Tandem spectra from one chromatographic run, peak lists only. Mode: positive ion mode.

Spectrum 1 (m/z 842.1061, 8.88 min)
strong (>30%): 842.1047
medium (5-30%): 99.0824 117.0904 157.1201 175.1328 186.1241 215.1434 233.1718 244.1693 273.2116 331.2071 331.2234 365.1378 371.2400 389.2469 447.2963 505.3345 563.3790 621.4183 679.4697 737.4963 795.5430 796.5394 834.0998 838.5544 839.5345 839.6382 840.1407

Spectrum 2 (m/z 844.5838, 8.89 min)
strong (>30%): 844.5848
medium (5-30%): 842.1062 842.6090
weak (<5%): 117.0919 175.1338 215.1472 233.1738 244.1666 273.1900 331.2322 337.1074 365.1415 389.2546 429.2777 447.2946 505.3338 563.3758 621.4165 679.4717 737.5043 796.5466 833.5894 834.1052 841.2360 841.5862 841.9150 842.2446 842.5379

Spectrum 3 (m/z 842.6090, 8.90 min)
strong (>30%): 117.0914 563.3808 842.6047
medium (5-30%): 81.0313 87.0455 99.0798 175.1342 215.1446 255.1595 273.1884 313.1975 331.2072 365.1339 389.2499 447.2923 448.2957 505.3418 545.3719 621.4336 679.4661 737.5074 738.5080 795.5451 796.5488 834.0934 839.6205 840.1255 840.9160

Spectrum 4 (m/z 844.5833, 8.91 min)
strong (>30%): 844.5838
medium (5-30%): 842.1069 842.6059
weak (<5%): 117.0904 157.1228 175.1322 215.1468 233.1753 244.1686 273.1866 302.2095 331.2241 389.2499 447.2934 505.3382 563.3774 621.4156 622.4212 679.4576 737.5001 795.5488 833.5894 834.0924 834.6008 841.1192 841.2300 841.5886 842.5192

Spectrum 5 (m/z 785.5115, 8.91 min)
strong (>30%): 785.5192
medium (5-30%): 87.0429 762.5098 783.0370 783.5353
weak (<5%): 81.0333 88.0487 139.0741 175.1304 200.1216 203.1242 229.1440 258.1618 296.2061 313.1985 319.2056 341.1912 349.2588 445.2319 473.2866 734.0002 734.4896 763.0176 763.5157 765.4927 781.5767 782.5299 783.7681

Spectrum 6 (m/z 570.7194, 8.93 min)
strong (>30%): 570.7190
medium (5-30%): 175.1304 283.2804
weak (<5%): 99.0801 115.0758 117.0909 186.1232 213.1101 215.1463 244.1548 247.8293 248.1688 267.1795 273.1809 282.2825 283.2261 302.2102 310.3053 311.3127 312.3114 313.2005 322.2087 389.2521 447.2945 448.2901 505.3359 563.3700 567.5844

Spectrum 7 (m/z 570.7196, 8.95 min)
strong (>30%): 570.7198
medium (5-30%): 117.0907 567.5679
weak (<5%): 81.0317 99.0820 175.1316 186.1270 215.1418 247.8382 248.1626 282.2829 283.2844 309.3215 310.3094 311.3160 312.3133 331.2153 389.2540 447.3015 467.8159 505.3320 546.9421 554.3647 560.8727 563.3736 564.3983 567.3999

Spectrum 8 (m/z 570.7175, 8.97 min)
strong (>30%): 570.7194
medium (5-30%): 81.0315 247.8339 283.2831 311.3121 312.3187 389.2499 567.5724
weak (<5%): 117.0913 157.1035 175.1369 186.1200 228.8147 244.1637 267.1750 272.1796 273.1855 284.2871 286.8606 300.3001 302.2078 310.3203 313.1961 351.2282 409.2683 447.2912 505.3365 568.5747

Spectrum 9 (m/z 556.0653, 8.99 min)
strong (>30%): 81.0315 87.0430 99.0798 108.0865 117.0904 175.1339 233.1740 553.3630
medium (5-30%): 101.0944 115.0737 118.0950 133.0833 137.1080 142.9362 157.1059 166.1291 176.7918 186.1210 195.1502 195.7971 215.1471 231.1597 244.1643 331.2297 447.2984 505.3266 552.8905 553.2927

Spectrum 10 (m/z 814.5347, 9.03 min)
strong (>30%): 812.5587 814.5349
medium (5-30%): 87.0439 117.0928 175.1336 229.1421 791.5334 792.0275 812.0575
weak (<5%): 81.0303 99.0796 115.0735 157.1234 200.1197 203.1299 215.1509 258.1624 319.2110 337.1022 365.1385 417.2458 475.2904 563.3692 591.3766 679.4769 707.4581 792.5405 811.6168

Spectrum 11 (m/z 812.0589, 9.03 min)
strong (>30%): 87.0435 812.0607
medium (5-30%): 99.0797 101.0937 108.0869 117.0917 137.1065 175.1352 203.1262 233.1744 261.1599 287.1795 319.2124 337.1068 359.2058 417.2440 467.3160 563.3767 679.4549 737.5028 762.5157 765.4975 791.5359 792.0356 792.5474 795.5483 809.5793 810.0941

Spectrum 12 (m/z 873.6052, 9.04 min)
strong (>30%): 873.6008
medium (5-30%): 533.2590 593.2738 679.4578 871.1282 871.5710 871.6161
weak (<5%): 99.0798 117.0912 157.1276 175.1318 244.1592 389.2586 447.2884 459.2178 505.3342 554.8765 559.5286 563.3777 592.2739 594.2806 621.4218 795.5491 822.9077 844.5795 869.5916 870.5734 870.6177

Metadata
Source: Homo sapiens
Instrument: maXis
Study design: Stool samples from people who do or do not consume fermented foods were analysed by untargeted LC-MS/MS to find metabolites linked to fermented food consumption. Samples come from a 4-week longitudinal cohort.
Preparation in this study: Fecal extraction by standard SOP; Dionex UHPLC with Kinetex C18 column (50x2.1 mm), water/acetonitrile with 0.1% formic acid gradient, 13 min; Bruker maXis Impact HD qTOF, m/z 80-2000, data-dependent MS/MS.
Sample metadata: material: feces
Data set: Danone fermentation study
Repository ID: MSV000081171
